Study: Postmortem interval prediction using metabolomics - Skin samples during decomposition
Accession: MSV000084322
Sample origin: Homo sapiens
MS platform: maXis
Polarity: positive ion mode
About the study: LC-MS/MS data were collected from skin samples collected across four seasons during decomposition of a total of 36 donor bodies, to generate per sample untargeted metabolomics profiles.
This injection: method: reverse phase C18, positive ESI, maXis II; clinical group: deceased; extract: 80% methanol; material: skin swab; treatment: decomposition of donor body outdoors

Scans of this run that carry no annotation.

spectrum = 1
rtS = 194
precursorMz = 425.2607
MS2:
103.120/115
105.029/109
107.075/111
133.083/157
143.058/124
149.053/508
150.061/436
151.049/134
163.116/111
180.988/142
189.106/139
210.178/170
211.024/124
211.095/1000
211.131/301
212.100/162
213.082/123
213.105/188
214.102/115
246.197/118
275.144/139
282.207/123
293.194/455
311.219/647
407.274/152
413.333/171
423.191/111
423.235/193

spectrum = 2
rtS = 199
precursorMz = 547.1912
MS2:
86.093/21
233.069/126
279.140/22
337.100/1000
338.102/192
339.112/32
545.315/30

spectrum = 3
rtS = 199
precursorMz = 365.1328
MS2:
99.041/31
107.084/55
121.066/30
166.081/33
167.073/37
168.144/40
191.066/34
198.155/31
201.059/28
202.130/27
214.088/29
214.164/36
222.059/34
249.103/35
249.154/31
251.127/54
257.187/32
266.212/36
288.186/34
310.181/28
319.158/32
321.184/28
346.968/28
349.196/63
363.098/30
363.187/74
363.294/27
365.134/1000

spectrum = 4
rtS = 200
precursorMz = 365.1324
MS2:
105.067/43
113.095/58
123.107/59
159.118/57
177.125/43
181.033/47
189.102/59
190.109/67
195.089/38
202.072/48
203.134/48
206.104/64
243.112/57
245.134/41
251.122/193
281.162/59
293.139/55
309.147/42
310.173/68
310.211/49
330.164/38
330.205/45
331.282/43
340.221/40
346.275/40
349.200/70
363.232/44
365.129/1000

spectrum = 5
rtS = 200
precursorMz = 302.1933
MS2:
94.928/35
112.109/92
113.026/40
125.091/42
132.010/48
132.030/188
133.028/41
135.082/35
142.070/58
143.115/53
145.084/42
161.082/39
164.071/32
168.146/46
188.086/391
192.096/41
202.142/35
223.129/34
249.188/36
256.188/256
257.195/86
267.172/35
270.238/32
273.139/39
283.152/41
284.153/56
285.195/34
302.190/1000

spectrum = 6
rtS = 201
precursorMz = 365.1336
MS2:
141.071/30
148.046/30
154.052/32
156.078/35
176.047/52
183.084/43
191.099/32
215.067/37
227.121/30
233.117/33
235.150/30
243.137/44
251.127/74
251.222/35
254.112/38
273.162/32
293.187/31
301.114/33
309.165/55
329.156/30
342.144/33
346.268/40
348.232/41
357.219/34
363.133/38
363.166/35
363.242/45
365.131/1000

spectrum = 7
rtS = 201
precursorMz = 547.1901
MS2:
233.079/107
234.077/40
335.178/35
337.008/23
337.102/1000
337.184/36
338.103/192
339.084/24
544.341/22

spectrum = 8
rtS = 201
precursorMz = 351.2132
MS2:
105.036/75
151.077/71
151.108/75
155.060/80
167.104/66
170.076/72
172.143/71
173.121/83
175.041/96
181.054/72
195.102/82
232.150/86
238.096/67
238.175/86
281.186/98
289.224/153
293.111/74
295.227/75
297.157/71
308.201/74
310.084/67
317.230/92
322.123/70
331.221/105
335.226/306
349.139/150
349.163/153
351.214/1000

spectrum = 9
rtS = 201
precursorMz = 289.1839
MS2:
85.050/639
93.060/528
94.057/648
95.083/592
96.035/528
121.049/657
129.096/389
144.065/657
150.094/361
160.107/639
169.089/481
170.053/463
174.140/518
188.076/445
189.108/481
211.182/518
212.130/380
220.124/565
229.139/481
242.174/861
247.169/620
253.144/1000
255.108/407
255.164/389
268.166/407
269.206/417
273.148/528
287.198/361

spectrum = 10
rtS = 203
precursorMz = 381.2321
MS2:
97.098/109
99.044/128
112.077/130
123.003/109
132.075/120
133.088/138
160.098/140
170.051/118
172.126/144
187.146/130
197.092/128
203.069/132
211.075/134
211.110/173
217.174/128
221.162/122
262.129/113
265.210/130
287.166/146
305.168/192
316.083/109
319.190/132
361.174/153
361.252/122
364.179/223
365.209/120
379.218/439
381.227/1000

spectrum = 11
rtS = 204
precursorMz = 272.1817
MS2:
100.113/70
101.079/48
112.868/37
117.087/47
120.081/59
121.099/52
130.042/47
142.084/48
156.033/44
170.111/37
171.188/43
172.089/76
191.037/51
191.111/44
198.074/38
198.157/49
200.197/41
201.206/42
209.070/37
211.075/50
229.179/48
253.146/41
254.142/48
254.176/74
255.162/55
257.227/51
259.195/44
272.182/1000

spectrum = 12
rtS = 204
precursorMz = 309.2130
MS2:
103.112/301
106.036/386
121.053/375
125.125/398
163.099/352
170.119/341
181.097/335
189.129/500
193.079/381
194.157/335
195.104/534
195.137/341
208.166/369
209.074/409
215.147/386
221.121/324
234.150/324
237.118/375
244.209/392
264.137/324
273.142/455
274.182/324
275.201/341
291.208/540
293.186/1000
293.226/392
307.135/335
307.219/341

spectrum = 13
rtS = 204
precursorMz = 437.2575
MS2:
121.031/112
175.153/135
179.108/150
183.112/133
211.101/123
211.161/114
228.154/125
233.139/123
239.072/133
258.114/120
262.222/164
290.208/458
291.209/127
308.209/153
316.106/161
316.134/116
331.202/114
339.221/133
351.239/114
354.249/135
359.194/131
363.105/116
364.251/118
395.197/120
421.242/120
421.280/193
435.243/310
437.257/1000

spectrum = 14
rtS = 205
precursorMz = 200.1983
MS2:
86.094/27
98.096/38
105.062/21
109.101/23
116.101/25
123.083/49
130.118/31
135.081/9
153.091/26
157.098/28
158.084/29
170.095/48
181.082/45
181.105/37
182.196/10
183.161/9
184.165/29
187.127/39
188.133/9
189.118/27
194.189/30
198.195/9
200.196/1000

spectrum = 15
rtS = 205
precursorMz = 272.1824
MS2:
100.075/74
100.110/395
101.116/144
104.078/76
121.031/59
130.127/119
149.007/76
149.057/1000
150.035/75
150.065/222
151.068/62
151.105/58
156.093/76
179.056/87
195.100/65
211.130/69
212.166/66
230.205/69
235.147/62
237.151/84
241.188/64
248.044/62
255.076/73
255.117/294
255.233/59
256.129/61
263.106/61
272.180/623

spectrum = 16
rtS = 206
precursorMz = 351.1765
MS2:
86.097/467
133.104/364
160.111/277
163.069/326
170.121/337
189.109/272
195.009/467
195.088/293
196.063/321
209.059/304
220.178/321
231.103/511
235.040/310
235.103/1000
239.008/277
265.226/283
293.168/451
303.041/293
307.142/293
307.213/402
314.206/364
315.196/793
321.229/478
323.120/272
332.222/413
333.205/652
349.088/277
349.167/707

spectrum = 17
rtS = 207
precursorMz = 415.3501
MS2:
86.096/92
103.121/103
129.075/91
161.131/96
164.108/95
172.120/115
173.118/185
198.182/106
207.097/108
211.121/183
229.094/112
239.205/178
257.214/309
264.195/119
272.196/112
279.242/197
284.161/127
284.218/90
297.207/99
297.263/173
332.248/94
344.245/96
362.158/118
379.253/97
379.334/188
396.212/133
413.319/268
415.349/1000

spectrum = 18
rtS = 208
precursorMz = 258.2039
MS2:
87.048/18
88.018/19
88.039/91
89.030/16
100.061/13
125.097/14
144.055/22
144.099/307
145.104/14
158.120/21
159.129/11
161.116/13
186.172/25
194.145/12
195.043/15
195.104/13
200.173/13
203.088/14
205.198/13
212.195/23
221.112/12
225.144/18
239.167/18
241.139/12
242.166/14
245.041/17
248.215/18
258.203/1000

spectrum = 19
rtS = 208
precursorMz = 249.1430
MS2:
82.054/42
95.049/36
97.094/65
105.070/14
107.052/22
148.032/43
171.097/45
176.089/32
190.103/44
191.104/27
192.134/32
195.124/21
205.135/40
207.064/12
208.133/29
213.034/36
214.974/25
217.199/31
229.145/21
230.148/102
231.089/45
231.137/33
232.158/33
249.143/1000

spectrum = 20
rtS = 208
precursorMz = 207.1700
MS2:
84.082/589
85.066/496
96.085/470
97.094/496
99.082/427
107.068/530
115.108/803
119.089/487
124.114/743
127.076/513
130.135/573
131.080/496
133.088/427
133.110/624
140.144/479
142.116/444
144.113/564
152.113/444
161.002/675
161.097/547
163.109/461
171.139/513
179.113/513
187.122/786
188.138/923
189.113/1000
201.118/444
201.142/641

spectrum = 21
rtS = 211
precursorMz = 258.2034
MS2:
84.079/10
86.096/15
87.986/14
88.001/10
88.037/104
114.128/11
117.067/10
125.011/11
135.073/11
144.041/16
144.061/18
144.100/281
145.103/42
149.047/10
158.120/12
173.164/17
175.115/16
180.104/11
182.097/13
182.187/10
200.172/16
212.200/22
220.136/16
239.133/12
241.117/10
241.150/10
241.174/10
258.203/1000

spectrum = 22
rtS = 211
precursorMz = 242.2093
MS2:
93.068/25
95.087/36
137.096/35
140.141/23
155.094/28
158.127/25
162.975/47
165.049/36
179.062/32
179.116/39
181.154/28
182.124/36
182.185/48
191.056/22
193.098/25
197.061/38
200.198/1000
201.162/35
201.201/214
202.115/40
207.138/31
223.134/25
223.171/30
224.107/26
225.155/30
226.179/70
226.217/27
242.206/915

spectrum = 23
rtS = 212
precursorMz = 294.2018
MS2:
95.086/620
105.070/1000
112.083/504
133.043/584
136.126/487
137.096/637
145.020/460
149.059/460
164.112/646
165.093/637
165.128/460
204.127/699
209.074/478
211.136/664
213.138/451
215.021/540
216.179/823
223.120/549
223.163/487
234.119/487
234.178/735
239.167/540
249.131/487
249.156/717
276.192/593
277.177/522
285.060/460
290.267/566

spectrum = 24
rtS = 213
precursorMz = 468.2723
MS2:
107.027/473
114.130/562
167.158/493
182.122/445
187.124/466
189.121/466
190.126/432
253.137/438
261.110/589
267.051/432
280.143/562
281.146/1000
282.174/473
317.195/582
335.135/452
335.235/425
347.154/459
348.167/706
351.177/486
409.223/507
420.283/452
434.317/473
448.306/493
451.263/589
466.218/610
466.234/781
466.264/582
466.295/897

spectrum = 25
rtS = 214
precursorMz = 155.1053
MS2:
93.070/223
95.083/500
96.087/264
97.068/141
109.100/375
112.105/139
113.097/245
119.075/193
137.096/348
155.104/1000

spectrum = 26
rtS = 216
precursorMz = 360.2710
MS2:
105.028/161
121.063/79
156.131/97
163.071/834
164.079/205
172.136/77
174.147/152
180.105/78
187.122/85
188.187/76
189.116/115
199.146/125
211.111/80
216.165/112
228.138/105
246.167/164
257.055/77
293.206/96
311.222/89
313.155/88
324.225/90
340.224/79
341.216/83
342.258/267
344.217/107
358.222/80
358.261/256
360.271/1000

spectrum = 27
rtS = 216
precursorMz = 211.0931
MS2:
89.052/23
93.068/28
99.081/49
105.030/310
105.063/37
106.036/31
109.065/31
117.069/23
123.077/30
123.106/43
149.006/23
149.056/1000
150.052/73
150.072/65
154.115/34
156.138/27
164.090/36
164.114/30
175.150/28
178.994/31
191.161/33
193.115/34
193.138/32
195.098/21
195.125/33
199.063/40
209.162/22
211.092/141

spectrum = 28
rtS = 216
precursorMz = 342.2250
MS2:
105.030/157
114.085/65
137.093/71
163.074/1000
164.070/129
164.098/66
172.130/150
181.039/110
184.132/102
198.146/379
200.071/77
210.121/92
228.157/67
241.154/65
245.159/100
268.187/70
275.173/77
277.148/65
277.207/74
278.205/68
293.206/155
294.169/69
296.223/95
311.210/76
325.164/75
340.051/130
340.190/67
340.243/87

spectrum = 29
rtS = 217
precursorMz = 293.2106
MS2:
95.041/382
97.064/415
102.048/439
112.020/439
151.110/407
159.064/374
162.084/464
177.119/935
198.192/520
199.118/350
200.109/374
203.097/634
217.151/407
218.105/545
222.153/512
223.129/837
231.205/382
233.097/382
237.089/472
245.032/415
246.178/358
249.195/512
273.315/536
275.187/439
276.192/398
277.215/1000
291.157/813
291.202/593

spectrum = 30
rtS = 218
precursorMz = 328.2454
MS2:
88.078/152
100.112/309
137.056/116
165.099/210
167.109/172
176.114/161
179.140/131
180.964/170
190.112/140
195.129/131
200.194/146
211.138/131
223.102/167
266.134/137
268.157/131
270.092/129
277.210/133
282.216/124
291.171/135
292.193/264
293.146/245
293.216/513
295.197/208
295.219/223
311.200/283
317.193/122
326.217/144
328.241/1000

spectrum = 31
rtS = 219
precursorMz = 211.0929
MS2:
95.049/61
105.029/330
106.032/28
106.136/51
106.975/29
110.038/83
136.118/44
149.057/1000
150.018/33
150.036/68
150.067/58
151.056/35
153.073/51
153.095/50
159.071/34
164.110/71
168.084/67
183.127/40
195.096/48
195.130/28
211.095/190

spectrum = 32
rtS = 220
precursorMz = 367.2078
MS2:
95.047/48
101.060/82
117.052/44
117.088/89
123.036/40
169.126/40
172.132/58
192.143/40
193.124/43
211.122/44
229.087/40
252.169/51
265.177/41
267.159/47
279.205/70
290.179/43
307.211/45
329.215/52
333.220/46
349.254/73
350.190/52
350.215/41
350.268/40
365.133/1000
365.189/209
365.246/71
365.277/113
367.205/223

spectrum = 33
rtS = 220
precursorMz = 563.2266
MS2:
169.081/20
183.100/24
221.126/21
224.120/25
234.098/22
246.166/20
249.110/180
251.140/23
337.022/54
337.102/1000
338.003/23
338.107/218
338.213/20
340.263/31
343.185/22
350.172/20
357.230/21
365.125/45
370.675/23
385.254/28
393.114/24
462.124/26
476.236/20
509.253/20
560.244/20
561.354/37

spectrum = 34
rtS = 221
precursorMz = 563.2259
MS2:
103.118/104
139.049/99
157.104/112
197.132/94
241.073/87
241.200/104
243.063/142
247.097/90
249.097/199
285.169/97
286.162/97
337.102/1000
338.108/245
351.196/113
352.201/118
353.156/138
365.114/104
374.171/100
412.220/83
474.283/91
516.316/131
539.165/96
546.284/89
548.342/118
560.277/119
561.182/84
561.326/206
561.386/119

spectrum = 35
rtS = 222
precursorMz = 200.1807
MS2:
83.076/101
84.079/248
85.018/285
86.100/367
93.059/75
95.084/218
111.078/92
123.098/87
123.114/183
123.958/75
124.109/74
130.070/132
145.089/75
151.105/144
153.091/92
154.137/101
155.128/89
167.124/89
169.123/159
169.180/92
181.118/380
182.122/87
183.140/87
187.131/1000
189.132/94
196.160/146
196.203/816
197.206/157

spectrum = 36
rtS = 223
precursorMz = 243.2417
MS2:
88.039/39
98.066/40
107.075/57
121.098/76
124.112/115
125.092/59
141.119/46
145.096/39
149.058/47
152.089/91
152.107/108
163.113/53
170.085/58
170.117/376
173.099/52
181.118/115
185.114/39
198.181/108
204.121/45
209.145/47
223.225/47
225.897/34
226.107/74
226.146/199
226.177/1000
227.119/93
227.186/145
243.238/917

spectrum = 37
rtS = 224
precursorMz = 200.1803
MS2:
84.082/310
85.025/113
86.093/185
91.056/144
97.061/201
99.082/166
112.101/182
123.103/169
133.092/163
141.084/166
153.129/169
169.108/191
182.151/151
183.125/138
187.102/132
187.131/1000
188.138/119
189.140/182
196.178/198
196.203/768
196.804/66
197.017/172
197.216/169
200.182/188

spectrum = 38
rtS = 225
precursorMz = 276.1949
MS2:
91.051/79
95.083/205
99.080/83
105.070/350
106.075/181
107.083/97
121.103/100
126.125/107
130.120/110
135.117/73
154.011/93
169.092/72
182.182/122
183.204/97
183.890/87
200.089/103
200.182/239
200.202/243
201.152/87
201.197/110
234.187/181
235.224/84
250.173/77
256.223/138
257.227/127
258.230/129
274.232/786
276.193/1000

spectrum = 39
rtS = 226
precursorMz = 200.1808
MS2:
81.073/228
84.079/671
86.089/1000
95.083/150
109.098/934
110.106/341
113.083/317
113.097/353
114.093/299
120.106/329
121.104/222
124.090/335
129.134/240
143.134/437
143.147/509
145.125/228
149.109/347
155.010/407
155.100/293
168.159/341
173.093/785
173.114/695
175.096/216
183.094/311
184.139/258
187.117/461
194.197/353
196.203/186

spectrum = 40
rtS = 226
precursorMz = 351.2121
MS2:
127.064/25
179.154/23
192.152/33
195.103/21
197.216/27
204.171/20
209.092/22
209.135/19
209.153/21
210.119/22
211.136/35
237.158/28
244.083/24
265.146/22
275.215/33
281.164/21
293.102/29
311.050/20
312.149/26
315.138/20
322.180/22
333.201/23
334.204/43
335.708/28
349.138/28
349.195/105
349.243/56
351.212/1000

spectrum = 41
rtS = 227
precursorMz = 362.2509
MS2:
83.101/107
101.064/129
157.143/113
158.072/156
158.119/238
163.074/1000
164.072/122
172.128/146
173.088/139
173.121/178
177.146/120
189.113/245
190.119/145
208.141/148
211.105/107
212.187/125
244.129/178
244.152/251
253.140/107
311.218/370
325.193/132
342.208/110
342.259/203
354.660/120
360.150/119
360.256/201
360.269/208
362.252/804

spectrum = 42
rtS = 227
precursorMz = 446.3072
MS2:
142.075/74
158.068/79
160.093/704
161.095/115
171.096/92
183.104/73
197.072/100
221.114/85
223.135/74
233.084/114
243.122/97
249.175/70
256.198/101
260.186/103
261.182/73
277.208/91
311.220/100
324.236/73
331.180/94
332.159/87
332.203/291
379.317/95
428.273/141
428.307/91
431.242/86
444.274/160
444.313/234
446.306/1000

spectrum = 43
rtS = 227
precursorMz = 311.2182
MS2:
86.091/283
122.059/434
125.092/296
127.074/253
127.099/356
151.101/271
153.061/305
165.128/373
172.133/309
184.167/545
193.158/481
196.138/266
198.178/262
211.168/558
226.090/313
234.143/266
253.175/331
264.161/262
266.226/464
275.189/348
275.206/403
291.202/322
293.172/266
293.210/897
294.211/476
295.175/515
309.166/511
309.206/1000

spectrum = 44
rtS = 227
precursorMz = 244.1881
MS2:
95.085/25
110.101/24
112.142/22
118.101/36
138.087/52
139.077/31
152.104/23
157.101/21
170.112/22
180.142/24
198.181/105
203.030/24
226.132/71
226.176/1000
227.118/39
227.155/55
227.181/190
228.194/27
229.127/22
244.186/616

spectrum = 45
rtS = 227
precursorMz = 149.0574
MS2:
105.033/216
105.115/12
149.059/1000

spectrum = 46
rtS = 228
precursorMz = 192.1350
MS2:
83.088/23
104.951/12
105.038/21
105.066/235
105.123/10
108.090/34
122.069/26
122.094/299
123.081/18
123.102/53
140.105/31
146.097/26
157.159/23
164.984/15
192.136/1000

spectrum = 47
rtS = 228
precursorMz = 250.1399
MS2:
99.083/1000
105.035/679
118.068/948
120.083/910
126.124/615
166.083/692
166.120/808
170.143/795
173.108/449
176.091/782
193.115/423
201.134/628
204.122/474
213.157/743
222.182/436
225.048/564
231.144/525
232.137/808
247.039/577
250.139/808

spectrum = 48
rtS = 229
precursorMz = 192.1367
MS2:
86.095/69
93.070/72
105.067/255
109.050/66
115.047/76
117.066/57
122.042/67
122.085/89
129.049/56
159.086/29
161.085/75
173.051/62
173.134/59
176.069/91
192.133/1000

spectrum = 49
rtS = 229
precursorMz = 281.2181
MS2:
95.075/15
108.085/16
109.031/15
109.099/23
111.079/18
125.024/24
152.149/16
153.045/15
155.042/17
155.095/17
167.072/28
169.064/17
179.112/20
182.079/18
183.103/19
187.102/15
189.039/15
192.104/19
211.139/127
220.202/16
236.129/21
237.226/33
257.234/20
263.157/18
263.206/25
264.165/20
265.178/26
281.219/1000

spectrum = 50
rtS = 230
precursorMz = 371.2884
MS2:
84.082/391
109.063/313
113.057/201
139.100/201
155.094/231
163.075/337
191.085/248
191.106/296
213.196/374
222.168/228
227.218/242
231.067/235
237.135/252
240.025/204
240.148/258
251.161/252
257.189/721
259.218/208
286.170/221
293.214/269
297.125/327
304.181/208
353.114/201
353.274/242
354.144/225
354.173/194
369.203/1000
369.264/361

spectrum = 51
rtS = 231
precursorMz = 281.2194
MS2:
95.051/116
105.031/128
108.053/158
121.016/107
137.101/100
143.104/165
150.127/135
159.116/141
172.066/123
175.141/121
181.028/146
190.169/153
205.072/169
209.076/118
213.106/141
215.123/102
219.094/114
243.205/116
247.232/116
253.035/130
261.163/239
263.106/135
263.178/116
267.204/183
273.232/151
279.134/116
279.180/130
281.217/1000
